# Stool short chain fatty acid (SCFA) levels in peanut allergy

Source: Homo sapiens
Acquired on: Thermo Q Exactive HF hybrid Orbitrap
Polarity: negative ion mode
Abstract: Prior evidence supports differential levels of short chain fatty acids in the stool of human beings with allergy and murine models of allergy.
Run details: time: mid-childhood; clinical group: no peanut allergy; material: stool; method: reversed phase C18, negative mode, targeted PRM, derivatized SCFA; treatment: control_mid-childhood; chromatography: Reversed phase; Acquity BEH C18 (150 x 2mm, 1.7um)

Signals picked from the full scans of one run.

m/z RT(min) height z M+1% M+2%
456.879 7.38 4.8e3 - - -
165.930 7.38 4.8e3 - - -
208.072 7.39 3.2e4 - - -
359.140 7.39 2.5e4 - - -
235.991 7.39 1.1e4 - - -
332.121 7.39 1.1e4 - - -
199.899 7.39 6.7e3 - - -
334.105 7.39 6.2e3 - - -
174.997 7.39 2.1e4 - - -
181.016 7.39 1.0e4 - - -
384.863 7.39 5.6e3 - - -
364.132 7.40 7.0e3 - - -
453.927 7.40 5.9e3 - - -
233.068 7.40 5.8e3 - - -
194.966 7.40 5.4e3 - - -
355.894 7.40 5.0e3 - - -
294.915 7.40 5.0e3 - - -
313.109 7.40 6.1e3 - - -
166.014 7.41 6.3e3 - - -
489.830 7.41 6.1e3 - - -
349.116 7.41 4.8e3 - - -
215.010 7.41 2.1e4 - - -
171.019 7.41 7.0e3 - - -
293.126 7.42 1.2e4 - - -
259.919 7.42 5.7e3 - - -
161.893 7.42 4.9e3 - - -
174.997 7.43 2.1e4 - - -
340.022 7.43 8.4e3 - - -
199.899 7.43 8.2e3 - - -
415.867 7.43 7.3e3 - - -
365.889 7.44 9.1e3 - - -
413.890 7.44 1.2e4 - - -
237.908 7.44 6.0e3 - - -
295.882 7.44 5.6e3 - - -
356.924 7.44 5.4e3 - - -
154.014 7.44 6.1e3 - - -
292.871 7.44 5.7e3 - - -
369.922 7.44 5.2e3 - - -
310.105 7.44 4.8e3 - - -
443.866 7.45 2.1e4 - - -
468.897 7.45 5.5e3 - - -
348.860 7.45 5.2e3 - - -
199.899 7.45 8.4e3 - - -
298.888 7.45 6.6e3 - - -
198.922 7.45 5.0e3 - - -
328.117 7.46 5.2e3 - - -
178.025 7.47 2.6e4 - - -
166.014 7.47 1.2e4 - - -
180.930 7.47 1.0e4 - - -
325.098 7.47 9.6e3 - - -
333.895 7.47 7.6e3 - - -
172.929 7.47 5.1e3 - - -
345.865 7.47 4.9e3 - - -
174.915 7.47 2.1e4 - - -
352.873 7.47 6.2e3 - - -
173.118 7.47 5.0e3 - - -
351.131 7.48 9.9e3 - - -
199.097 7.48 6.0e3 - - -
167.071 7.48 5.4e3 - - -
183.913 7.48 5.3e3 - - -
322.195 7.48 9.6e3 - - -
174.915 7.49 2.2e4 - - -
223.902 7.49 7.9e3 - - -
300.919 7.49 5.2e3 - - -
199.899 7.49 1.1e4 - - -
174.997 7.50 2.1e4 - - -
205.839 7.50 1.3e4 - - -
245.161 7.50 9.6e3 - - -
179.034 7.50 9.1e3 - - -
339.909 7.50 8.4e3 - - -
181.016 7.50 1.1e4 - - -
389.180 7.50 1.0e4 - - -
243.012 7.50 6.3e3 - - -
380.923 7.50 5.6e3 - - -
421.843 7.50 5.0e3 - - -
160.841 7.50 4.8e3 - - -
188.887 7.51 6.3e3 - - -
343.894 7.51 5.2e3 - - -
376.163 7.51 6.6e3 - - -
205.012 7.51 6.1e3 - - -
261.893 7.52 6.0e3 - - -
366.888 7.52 5.6e3 - - -
363.078 7.52 5.0e3 - - -
199.899 7.52 7.9e3 - - -
286.084 7.53 7.7e3 - - -
239.129 7.53 5.6e3 - - -
263.890 7.53 4.9e3 - - -
384.863 7.53 4.8e3 - - -
235.992 7.54 8.6e3 - - -
402.899 7.54 5.6e3 - - -
252.997 7.54 1.5e4 - - -
181.017 7.54 8.2e3 - - -
230.024 7.54 5.8e3 - - -
267.887 7.54 5.4e3 - - -
209.079 7.54 5.0e3 - - -
294.915 7.54 4.9e3 - - -
216.966 7.54 4.8e3 - - -
234.158 7.55 7.5e3 - - -
386.863 7.55 4.9e3 - - -
475.860 7.55 5.1e3 - - -
199.899 7.56 8.7e3 - - -
203.148 7.56 6.8e3 - - -
392.847 7.56 4.9e3 - - -
235.862 7.57 1.3e4 - - -
365.889 7.57 8.2e3 - - -
208.036 7.57 1.3e4 - - -
278.078 7.57 7.3e3 - - -
317.892 7.57 5.6e3 - - -
441.893 7.57 5.0e3 - - -
248.891 7.58 5.3e3 - - -
276.980 7.58 5.2e3 - - -
158.892 7.58 4.8e3 - - -
439.101 7.58 5.4e3 - - -
162.838 7.59 5.7e3 - - -
191.107 7.59 5.4e3 - - -
189.053 7.59 4.8e3 - - -
354.896 7.59 5.4e3 - - -
401.883 7.59 4.9e3 - - -
355.856 7.60 5.4e3 - - -
199.899 7.61 1.0e4 - - -
225.915 7.61 7.3e3 - - -
172.982 7.61 6.2e3 - - -
290.949 7.61 5.7e3 - - -
204.937 7.61 5.0e3 - - -
222.088 7.62 1.8e4 - - -
180.929 7.62 1.2e4 - - -
265.851 7.62 8.5e3 - - -
169.050 7.62 5.7e3 - - -
384.875 7.62 5.4e3 - - -
324.943 7.62 5.1e3 - - -
183.913 7.62 5.1e3 - - -
488.829 7.62 1.1e4 - - -
489.872 7.62 5.8e3 - - -
415.867 7.63 5.8e3 - - -
284.932 7.63 5.2e3 - - -
240.045 7.64 1.1e4 - - -
249.905 7.64 5.9e3 - - -
318.875 7.64 6.4e3 - - -
283.069 7.64 5.4e3 - - -
387.876 7.64 4.8e3 - - -
184.889 7.65 6.0e3 - - -
166.907 7.65 5.1e3 - - -
189.113 7.65 1.1e4 - - -
214.948 7.65 5.6e3 - - -
323.939 7.65 5.3e3 - - -
172.929 7.65 5.2e3 - - -
441.893 7.65 4.8e3 - - -
295.906 7.65 4.8e3 - - -
292.871 7.65 4.8e3 - - -
228.994 7.66 1.7e4 - - -
289.093 7.66 9.4e3 - - -
313.095 7.66 8.3e3 - - -
156.894 7.66 7.9e3 - - -
166.014 7.66 6.1e3 - - -
433.837 7.66 5.6e3 - - -
210.930 7.66 4.9e3 - - -
280.938 7.67 5.9e3 - - -
158.014 7.67 5.1e3 - - -
237.956 7.67 4.8e3 - - -
177.952 7.67 5.4e3 - - -
300.919 7.67 4.8e3 - - -
434.873 7.68 6.0e3 - - -
174.914 7.68 2.4e4 - - -
420.860 7.68 5.0e3 - - -
301.918 7.69 2.0e4 - - -
204.937 7.69 5.2e3 - - -
207.976 7.69 6.1e3 - - -
264.910 7.69 5.4e3 - - -
295.882 7.70 4.9e3 - - -
171.019 7.70 6.5e3 - - -
174.996 7.71 2.4e4 - - -
235.990 7.71 1.3e4 - - -
297.135 7.71 5.3e3 - - -
249.030 7.71 4.8e3 - - -
174.916 7.72 9.4e3 - - -
468.897 7.73 6.0e3 - - -
489.830 7.73 5.9e3 - - -
222.052 7.73 5.4e3 - - -
292.094 7.73 1.3e4 - - -
305.918 7.73 1.3e4 - - -
168.030 7.73 1.1e4 - - -
376.163 7.73 1.1e4 - - -
339.885 7.73 9.0e3 - - -
380.923 7.73 4.9e3 - - -
239.129 7.73 4.8e3 - - -
266.079 7.74 3.0e4 - - -
287.045 7.74 1.5e4 - - -
199.899 7.74 1.1e4 - - -
345.865 7.74 6.6e3 - - -
267.887 7.74 5.4e3 - - -
237.908 7.74 4.9e3 - - -
315.182 7.74 2.7e4 1 19 -
361.187 7.74 2.2e4 - - -
483.210 7.74 1.6e4 - - -
241.039 7.74 1.4e4 - - -
223.028 7.74 9.2e3 - - -
383.169 7.74 9.1e3 - - -
242.876 7.74 8.1e3 - - -
316.906 7.74 5.3e3 - - -
180.912 7.74 5.1e3 - - -
283.069 7.75 1.2e4 - - -
256.050 7.75 6.2e3 - - -
277.907 7.75 5.2e3 - - -
300.063 7.75 5.1e3 - - -
171.102 7.76 1.6e4 - - -
199.899 7.76 8.4e3 - - -
194.966 7.76 4.8e3 - - -
403.127 7.76 7.2e3 - - -
278.078 7.76 5.7e3 - - -
254.927 7.76 4.9e3 - - -
151.039 7.77 5.4e3 - - -
497.190 7.77 5.3e3 - - -
174.998 7.77 5.0e3 - - -
434.194 7.78 1.1e4 - - -
193.050 7.78 6.0e3 - - -
294.982 7.78 4.9e3 - - -
364.142 7.78 8.7e3 - - -
411.855 7.78 7.1e3 - - -
219.931 7.78 6.8e3 - - -
288.915 7.78 6.1e3 - - -
382.862 7.78 4.8e3 - - -
199.939 7.79 5.5e3 - - -
356.924 7.79 4.9e3 - - -
199.899 7.80 8.7e3 - - -
185.968 7.81 7.7e3 - - -
171.019 7.81 5.8e3 - - -
363.876 7.81 4.8e3 - - -
277.914 7.82 1.2e4 - - -
199.097 7.82 4.9e3 - - -
302.182 7.83 1.4e4 - - -
199.899 7.83 1.0e4 - - -
398.887 7.83 9.2e3 - - -
271.925 7.83 6.1e3 - - -
336.084 7.83 4.8e3 - - -
437.849 7.83 1.3e4 - - -
268.869 7.83 6.4e3 - - -
294.984 7.83 8.0e3 - - -
384.863 7.83 5.8e3 - - -
216.937 7.83 5.3e3 - - -
321.121 7.84 1.3e4 - - -
207.918 7.84 8.8e3 - - -
249.919 7.84 7.3e3 - - -
270.949 7.84 5.4e3 - - -
289.890 7.84 4.8e3 - - -
181.015 7.84 1.1e4 - - -
180.812 7.84 5.4e3 - - -
334.069 7.84 5.3e3 - - -
243.011 7.85 6.4e3 - - -
215.010 7.85 2.3e4 - - -
365.889 7.85 1.0e4 - - -
193.926 7.85 5.5e3 - - -
273.924 7.86 8.1e3 - - -
354.958 7.86 7.9e3 - - -
185.006 7.86 5.5e3 - - -
212.911 7.86 5.3e3 - - -
323.938 7.86 5.8e3 - - -
173.944 7.86 5.3e3 - - -
308.145 7.87 3.1e4 - - -
189.921 7.87 1.0e4 - - -
199.899 7.87 7.9e3 - - -
377.844 7.87 6.2e3 - - -
380.923 7.87 5.3e3 - - -
316.071 7.87 7.4e3 - - -
250.103 7.88 1.5e4 - - -
163.039 7.88 5.3e3 - - -
298.888 7.88 4.8e3 - - -
422.945 7.89 4.9e3 - - -
343.090 7.89 2.1e4 1 16 -
273.063 7.89 2.1e4 - - -
305.126 7.89 1.2e4 - - -
313.099 7.89 6.4e3 - - -
191.107 7.89 5.5e3 - - -
456.190 7.89 5.4e3 - - -
264.910 7.89 5.3e3 - - -
240.911 7.89 1.8e4 - - -
296.108 7.89 1.2e4 - - -
281.097 7.89 1.2e4 - - -
329.839 7.89 8.5e3 - - -
458.862 7.89 8.4e3 - - -
174.926 7.89 7.1e3 - - -
192.971 7.89 5.4e3 - - -
237.956 7.89 5.2e3 - - -
170.870 7.89 5.1e3 - - -
416.847 7.89 4.9e3 - - -
158.014 7.89 4.8e3 - - -
181.016 7.90 8.3e3 - - -
441.893 7.90 6.0e3 - - -
198.922 7.90 5.3e3 - - -
274.886 7.90 5.0e3 - - -
401.883 7.90 4.8e3 - - -
199.899 7.91 7.4e3 - - -
247.084 7.91 1.4e4 - - -
293.090 7.91 1.0e4 - - -
310.080 7.91 6.6e3 - - -
256.937 7.91 5.5e3 - - -
460.857 7.91 5.2e3 - - -
223.095 7.92 1.2e4 - - -
274.961 7.92 6.2e3 - - -
183.913 7.92 5.9e3 - - -
284.932 7.93 5.4e3 - - -
389.054 7.93 5.0e3 - - -
223.091 7.93 1.7e4 - - -
236.104 7.93 8.7e3 - - -
392.870 7.93 7.5e3 - - -
222.984 7.93 6.3e3 - - -
352.872 7.93 5.7e3 - - -
443.831 7.93 4.8e3 - - -
354.071 7.94 1.3e4 - - -
175.993 7.94 1.1e4 - - -
173.996 7.94 3.0e4 - - -
266.948 7.94 2.0e4 - - -
206.007 7.94 1.7e4 - - -
294.986 7.94 1.2e4 - - -
328.948 7.94 7.6e3 - - -
201.015 7.94 5.9e3 - - -
453.927 7.94 5.8e3 - - -
366.888 7.94 5.0e3 - - -
349.079 7.95 1.8e4 - - -
339.912 7.95 8.0e3 - - -
252.013 7.95 6.4e3 - - -
339.200 7.95 5.5e3 - - -
199.939 7.95 4.8e3 - - -
332.089 7.95 2.6e4 1 19 -
184.024 7.95 1.6e4 - - -
356.924 7.95 5.1e3 - - -
215.010 7.96 3.0e4 - - -
193.087 7.96 8.8e3 - - -
171.019 7.96 7.7e3 - - -
322.060 7.96 7.6e3 - - -
225.915 7.96 6.1e3 - - -
239.123 7.96 5.7e3 - - -
355.856 7.96 6.0e3 - - -
295.882 7.96 5.2e3 - - -
414.890 7.97 7.0e3 - - -
220.073 7.97 1.6e4 - - -
324.943 7.97 6.5e3 - - -
182.899 7.97 9.3e3 - - -
164.046 7.97 6.1e3 - - -
274.886 7.97 5.5e3 - - -
364.878 7.97 5.1e3 - - -
323.938 7.97 5.1e3 - - -
306.110 7.97 5.1e3 - - -
209.833 7.97 4.9e3 - - -
185.081 7.98 1.7e4 - - -
320.891 7.98 1.3e4 - - -
469.913 7.98 8.7e3 - - -
363.889 7.98 5.3e3 - - -
166.014 7.98 6.2e3 - - -
173.944 7.98 4.8e3 - - -
333.895 7.99 5.8e3 - - -
253.069 7.99 5.6e3 - - -
375.878 7.99 2.3e4 - - -
199.899 7.99 9.7e3 - - -
193.932 7.99 6.3e3 - - -
272.944 7.99 5.7e3 - - -
380.923 7.99 5.1e3 - - -
420.842 8.00 2.0e4 - - -
229.072 8.00 6.9e3 - - -
278.971 8.00 5.4e3 - - -
163.897 8.00 2.8e4 - - -
248.068 8.00 2.7e4 - - -
207.836 8.00 1.2e4 - - -
160.935 8.00 9.8e3 - - -
297.153 8.00 7.9e3 - - -
411.855 8.00 5.3e3 - - -
300.919 8.00 4.9e3 - - -
376.152 8.01 1.1e4 - - -
165.894 8.01 1.1e4 - - -
159.102 8.01 7.9e3 - - -
360.975 8.01 5.9e3 - - -
489.872 8.01 5.8e3 - - -
354.896 8.01 5.4e3 - - -
174.997 8.01 2.6e4 - - -
235.992 8.01 1.3e4 - - -
314.874 8.01 1.2e4 - - -
339.912 8.01 7.8e3 - - -
283.947 8.01 7.0e3 - - -
242.877 8.01 6.4e3 - - -
475.860 8.01 5.6e3 - - -
249.032 8.01 5.1e3 - - -
219.950 8.01 1.4e4 - - -
352.920 8.01 8.9e3 - - -
325.185 8.02 1.9e4 - - -
152.925 8.02 7.6e3 - - -
349.972 8.03 2.3e4 - - -
395.020 8.04 3.2e4 - - -
317.004 8.04 2.9e4 - - -
325.993 8.05 2.6e4 - - -
368.035 8.05 2.6e4 - - -
436.022 8.05 2.3e4 - - -
427.989 8.05 2.0e4 - - -
385.939 8.06 2.6e4 - - -
209.112 8.07 3.0e4 - - -
159.978 8.07 2.6e4 - - -
225.572 8.07 2.6e4 - - -
152.046 8.07 2.4e4 - - -
188.933 8.07 2.3e4 - - -
332.027 8.07 2.2e4 - - -
263.157 8.07 2.1e4 - - -
174.914 8.08 2.7e4 - - -
